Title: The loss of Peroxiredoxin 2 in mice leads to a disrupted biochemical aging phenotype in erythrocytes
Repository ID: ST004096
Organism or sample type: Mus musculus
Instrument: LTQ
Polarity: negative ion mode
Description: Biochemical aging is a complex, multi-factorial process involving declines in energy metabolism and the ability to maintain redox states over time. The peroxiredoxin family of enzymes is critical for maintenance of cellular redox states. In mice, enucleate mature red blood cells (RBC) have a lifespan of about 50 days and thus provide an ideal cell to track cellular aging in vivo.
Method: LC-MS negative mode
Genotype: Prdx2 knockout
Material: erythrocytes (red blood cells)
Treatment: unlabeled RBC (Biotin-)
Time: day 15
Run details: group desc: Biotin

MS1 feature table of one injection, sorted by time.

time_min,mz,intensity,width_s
0.79,392.0,2.2e3,3
0.79,366.3,1.6e3,2
0.79,207.0,6.5e3,4
0.79,429.6,4.2e3,2
0.79,368.1,3.9e3,3
0.79,519.7,2.6e3,2
0.79,382.8,2.2e3,4
0.79,110.2,1.7e3,5
0.79,599.8,1.3e3,3
0.80,253.1,9.9e3,3
0.80,445.2,5.6e3,4
0.80,391.2,4.2e3,3
0.80,380.2,1.5e3,3
0.80,298.9,1.0e3,4
0.81,196.2,3.8e3,3
0.81,392.7,1.2e3,1
0.82,244.2,3.7e3,4
0.82,330.0,3.2e3,4
0.82,142.2,2.4e3,21
0.82,325.1,1.2e3,4
0.82,474.1,9.9e2,3
0.82,312.0,5.0e3,3
0.82,264.0,4.0e3,3
0.82,266.1,3.4e3,2
0.82,457.1,3.2e3,3
0.82,275.0,2.1e3,4
0.82,575.0,1.9e3,2
0.82,279.2,1.9e3,3
0.82,468.4,1.5e3,3
0.83,273.8,3.9e3,4
0.83,260.1,3.2e3,2
0.83,314.0,1.6e3,2
0.83,234.3,1.6e3,2
0.83,359.7,1.1e3,4
0.84,267.1,2.1e3,5
0.84,325.7,1.7e3,3
0.84,311.1,1.6e3,4
0.84,378.7,1.0e3,2
0.84,217.0,2.7e3,3
0.85,342.2,9.6e2,3
0.86,248.3,1.0e3,4
0.87,341.2,1.1e3,4
0.87,330.4,2.0e3,5
0.87,363.2,1.1e3,3
0.88,344.5,1.6e3,3
0.88,544.0,1.5e3,2
0.88,295.0,1.2e3,6
0.90,288.2,3.2e3,4
0.90,312.4,1.1e3,3
0.90,617.9,1.0e3,3
0.90,287.1,1.0e3,4
0.90,288.1,2.8e3,3
0.90,218.2,1.7e3,6
0.90,321.2,1.5e3,3
0.90,360.5,1.0e3,3
0.91,643.1,2.4e3,3
0.91,285.3,1.3e3,4
0.93,282.3,1.3e3,6
0.93,144.3,4.7e3,21
0.93,354.9,1.2e3,2
0.93,410.1,1.2e3,2
0.94,543.4,2.3e3,2
0.95,363.7,3.4e3,3
0.95,202.0,2.6e3,5
0.95,347.9,2.1e3,4
0.95,258.5,1.4e3,2
0.95,238.0,1.3e3,3
0.95,482.3,1.3e3,6
0.95,329.5,1.0e3,4
0.96,247.9,4.2e3,2
0.96,543.9,2.4e3,4
0.96,196.0,2.2e3,5
0.96,536.2,1.5e3,3
0.96,237.0,1.4e3,3
0.96,466.7,1.3e3,4
0.96,379.0,1.2e3,3
0.96,357.8,9.6e2,9
0.97,224.1,2.8e3,3
0.97,296.1,1.8e3,2
0.98,282.3,1.2e3,3
0.99,267.4,1.5e3,4
0.99,240.2,1.2e3,7
0.99,268.6,1.1e3,5
0.99,285.2,1.0e3,6
0.99,261.2,2.1e3,1
0.99,258.9,1.4e3,10
0.99,275.0,1.1e3,5
0.99,260.0,1.1e3,5
1.01,127.2,9.1e3,4
1.01,360.2,1.4e3,5
1.02,239.1,1.4e3,8
1.02,250.3,1.2e3,3
1.02,218.1,2.2e3,2
1.02,344.4,1.5e3,3
1.02,272.2,1.0e3,4
1.03,328.6,1.2e3,4
1.04,245.1,5.0e3,3
1.04,815.9,9.7e2,3
1.05,200.2,4.0e3,6
1.05,416.9,1.5e3,7
1.05,320.5,2.4e3,5
1.05,208.1,1.5e3,13
1.05,216.0,1.1e3,4
1.06,364.2,2.5e3,10
1.06,299.3,1.1e3,22
1.07,329.1,1.0e3,3
1.08,201.1,3.4e3,9
1.08,300.8,9.6e2,4
1.08,224.1,3.7e3,3
1.08,434.1,2.8e3,5
1.08,350.7,1.1e3,2
1.10,167.1,7.1e3,4
1.10,338.1,2.3e3,4
1.10,235.0,2.3e3,6
1.10,210.1,1.7e3,8
1.11,302.8,1.2e4,2
1.11,196.9,1.0e4,3
1.11,222.1,3.1e3,5
1.11,330.6,2.0e3,14
1.11,120.3,4.7e3,8
1.11,212.1,3.3e3,6
1.11,198.1,2.6e3,4
1.11,662.9,2.2e3,2
1.11,325.1,2.1e3,3
1.12,341.3,1.5e3,3
1.12,216.1,1.5e3,7
1.12,514.8,1.3e3,2
1.13,215.1,3.1e3,6
1.13,251.0,2.0e3,4
1.13,351.2,1.7e3,7
1.13,204.2,1.2e3,8
1.13,312.3,9.7e2,2
1.14,268.1,1.0e3,13
1.15,423.0,2.2e3,2
1.15,260.9,2.0e3,7
1.16,266.5,9.9e2,4
1.17,344.3,1.0e3,4
1.17,236.3,1.1e3,4
1.19,239.2,1.3e3,3
1.20,244.9,2.5e3,8
1.20,206.2,1.4e3,10
1.21,316.6,2.0e3,14
1.21,232.9,1.2e3,4
1.22,222.3,2.2e3,5
1.22,329.1,1.4e3,5
1.22,365.2,9.6e2,4
1.23,623.7,2.1e3,2
1.23,362.2,9.9e2,3
1.23,320.3,3.7e3,3
1.23,355.1,1.0e3,4
1.24,303.9,1.8e3,2
1.24,350.8,1.2e3,4
1.25,309.2,9.6e2,2
1.26,180.1,5.1e3,3
1.26,235.1,1.6e3,3
1.27,447.1,1.3e3,2
1.27,293.2,1.1e3,2
1.27,242.2,2.4e3,3
1.27,326.1,2.3e3,3
1.27,566.1,1.4e3,3
1.27,375.0,1.3e3,3
1.27,748.1,1.2e3,5
1.28,532.9,1.4e3,4
1.28,282.4,1.3e3,6
1.28,328.6,1.1e3,2
1.29,396.6,2.2e3,3
1.29,458.3,1.0e3,3
1.30,120.4,4.3e3,6
1.30,202.1,1.6e3,16
1.30,329.5,1.2e3,14
1.30,373.7,1.1e3,2
1.30,260.7,1.2e3,5
1.32,264.2,1.3e3,10
1.33,274.1,7.7e3,2
1.33,699.8,2.1e3,2
1.33,314.3,9.9e2,4
1.33,236.1,4.8e3,2
1.34,682.1,2.3e3,2
1.34,350.2,2.1e3,2
1.34,351.2,1.2e3,3
1.35,328.4,1.1e3,2
1.37,309.3,1.9e3,2
1.38,277.9,5.9e3,1
1.38,306.1,1.5e3,7
1.38,302.3,9.7e2,2
1.39,222.9,5.7e3,2
1.39,279.1,4.8e3,3
1.39,144.3,3.9e3,11
1.39,466.0,3.8e3,1
1.39,281.2,3.1e3,5
1.39,240.4,1.4e3,4
1.39,258.3,1.2e3,3
1.39,363.6,1.0e3,6
1.39,256.1,6.4e3,2
1.39,436.9,3.0e3,1
1.39,402.4,2.6e3,2
1.39,222.2,2.5e3,7
1.39,330.5,1.9e3,10
1.39,352.0,1.3e3,3
1.39,251.0,1.2e3,11
1.40,166.1,5.5e3,4
1.40,178.2,3.0e3,4
1.40,346.1,1.4e3,3
1.40,273.0,9.6e2,4
1.41,194.1,6.9e3,3
1.41,193.1,2.2e3,11
1.41,191.1,2.0e3,5
1.41,305.1,2.0e3,2
1.41,289.2,2.0e3,3
1.41,670.1,1.8e3,2
1.41,268.1,1.5e3,2
1.41,192.1,1.3e3,9
1.41,375.3,1.3e3,4
1.42,130.2,1.0e4,2
1.42,316.5,2.1e3,7
1.42,204.5,1.5e3,3
1.42,407.0,2.2e3,3
1.42,459.1,1.8e3,2
1.42,376.2,9.7e2,3
1.43,120.3,4.0e3,7
1.43,270.1,2.2e3,2
1.45,207.1,3.7e3,2
1.45,334.4,1.1e3,2
1.45,377.1,6.5e3,3
1.45,188.1,2.1e3,4
1.45,266.7,1.4e3,5
1.46,224.1,7.4e3,2
1.46,245.7,1.2e3,3
1.46,308.1,1.1e3,3
1.47,238.1,1.9e3,2
1.47,364.2,1.8e3,3
1.47,258.6,1.2e3,3
1.48,350.1,1.3e3,5
1.48,156.2,1.9e3,8
1.48,246.7,1.7e3,4
1.48,651.9,1.1e3,2
1.50,480.2,6.9e3,3
1.50,502.2,1.5e3,2
1.51,160.3,1.8e3,8
1.51,268.1,1.3e3,4
1.51,278.4,1.1e3,4
1.51,228.0,4.4e3,3
1.52,302.1,2.5e3,2
1.52,316.5,1.6e3,13
1.52,301.1,1.3e3,3
1.53,267.2,2.8e3,3
1.53,378.2,2.0e3,3
1.53,202.2,1.3e3,14
1.54,363.1,5.5e3,2
1.54,242.1,2.2e3,4
1.54,237.1,1.8e3,2
1.54,274.1,1.1e3,3
1.54,390.1,1.1e3,3
1.55,355.1,1.7e3,2
1.55,271.2,1.4e3,11
1.56,259.2,6.1e3,2
1.56,707.0,2.4e3,1
1.56,346.3,1.1e3,3
1.56,299.3,1.0e3,3
1.57,353.2,2.4e3,2
1.58,266.3,1.2e3,7
1.60,417.0,2.4e3,1
1.60,266.7,1.8e3,5
1.61,228.4,1.5e3,4
1.61,328.5,1.1e3,7
1.61,244.9,2.7e3,14
1.61,246.6,1.2e3,5
1.61,282.4,1.1e3,1
1.63,274.9,1.1e3,9
1.64,420.2,2.6e3,3
1.65,364.0,1.8e3,3
1.67,190.2,5.5e3,2
1.67,236.1,2.7e3,2
1.67,316.8,1.6e3,6
1.67,258.1,9.6e2,5
1.68,228.1,3.2e3,2
1.68,194.3,2.5e3,10
1.68,264.2,1.3e3,2
1.68,662.1,1.2e3,2
1.68,344.2,1.2e3,5
1.68,381.1,1.0e3,3
1.68,328.0,9.5e2,4
1.69,497.9,1.0e3,3
1.70,251.2,3.9e3,2
1.70,250.4,1.5e3,8
1.71,266.7,1.2e3,5
1.72,443.0,3.8e3,2
1.72,244.9,2.3e3,11
1.72,383.1,2.2e3,2
1.73,364.0,1.6e3,3
1.73,513.0,1.1e3,6
1.74,514.3,1.3e3,3
1.74,390.0,1.3e3,3
1.75,485.1,1.8e3,2
1.75,285.3,1.2e3,5
1.77,397.3,1.7e3,3
1.78,250.2,1.6e3,2
1.78,333.6,1.2e3,15
1.79,156.3,2.3e3,17
1.80,189.1,1.1e4,2
1.80,250.8,2.6e3,4
1.81,434.2,3.7e3,2
1.81,226.2,1.2e3,13
1.81,541.0,1.0e3,2
1.81,457.0,1.0e3,2
1.81,291.9,1.7e3,2
1.81,246.7,1.7e3,7
1.81,498.0,1.6e3,2
1.82,311.3,1.1e3,4
1.82,204.1,1.1e3,5
1.84,160.3,1.7e3,6
1.84,265.0,1.3e3,4
1.84,341.2,1.7e3,2
1.84,282.5,1.2e3,3
1.85,193.1,5.9e3,2
1.87,299.1,1.2e3,2
1.87,340.0,1.1e3,2
1.87,324.0,1.1e3,3
1.88,240.1,1.2e4,2
1.88,233.1,4.7e3,4
1.88,241.2,3.7e3,3
1.88,239.1,2.1e3,2
1.88,188.2,2.0e3,6
1.88,232.1,1.9e3,4
1.88,270.3,1.6e3,4
1.88,450.9,1.0e3,2
1.89,217.9,1.2e4,2
1.89,367.2,5.4e3,2
1.89,208.1,3.5e3,2
1.89,217.1,2.8e3,7
1.89,343.6,1.6e3,2
1.89,236.1,1.3e3,3
1.89,540.4,1.1e3,3
1.89,224.1,9.7e2,22
1.90,170.3,3.6e3,3
1.90,268.1,2.3e3,2
1.90,562.1,2.2e3,2
1.90,383.3,1.1e3,2
1.90,373.3,9.8e2,4
1.90,359.2,9.7e2,3
1.90,210.1,1.9e3,4
1.90,272.1,1.5e3,4
1.90,320.6,1.3e3,8
1.90,274.4,1.2e3,4
1.91,267.2,1.2e3,17
1.91,329.3,1.0e3,19
1.91,286.8,9.7e2,3
1.92,164.1,7.6e3,3
1.93,478.9,1.4e3,3
1.93,519.1,1.0e3,3
1.93,377.2,1.3e3,2
1.93,518.7,1.0e3,4
1.94,295.2,6.2e3,2
1.94,223.1,3.9e3,2
1.94,443.0,3.1e3,3
1.94,441.2,1.9e3,3
1.96,220.2,2.0e3,3
1.96,328.6,9.8e2,9
1.97,246.9,1.2e3,7
1.97,299.1,1.0e3,4
1.98,178.1,6.0e3,2
1.98,259.0,1.1e3,3
1.99,636.2,1.4e3,1
1.99,216.8,1.2e3,3
2.00,228.3,2.7e3,8
2.00,364.3,1.5e3,7
2.00,218.4,1.0e3,6
2.01,205.0,8.6e3,2
2.01,266.2,1.5e3,6
2.02,266.7,1.6e3,7
2.03,132.2,4.1e3,4
2.03,313.0,1.4e3,6
2.04,443.0,1.1e4,2
2.04,465.1,1.6e3,2
2.04,278.2,1.0e3,4
2.06,244.9,2.0e3,13
2.06,217.1,1.1e3,6
2.06,316.6,2.1e3,4
2.06,427.0,1.9e3,3
2.08,138.1,6.0e3,3
2.08,444.1,2.5e3,2
2.10,258.9,1.1e3,4
2.10,216.2,1.0e3,6
2.11,282.5,1.8e3,3
2.11,275.0,1.3e3,3
2.11,242.2,1.3e3,4
2.11,273.0,1.0e3,7
2.12,483.1,1.3e3,2
2.13,222.0,2.7e3,3
2.13,372.9,1.2e3,5
2.13,686.2,1.2e3,5
2.14,938.7,3.1e3,1
2.15,439.2,5.3e3,4
2.15,647.5,3.2e3,4
2.15,267.5,3.0e3,3
2.15,440.4,2.6e3,2
2.15,244.1,2.6e3,2
2.15,191.1,2.6e3,2
2.15,225.2,2.2e3,6
2.15,278.2,1.5e3,2
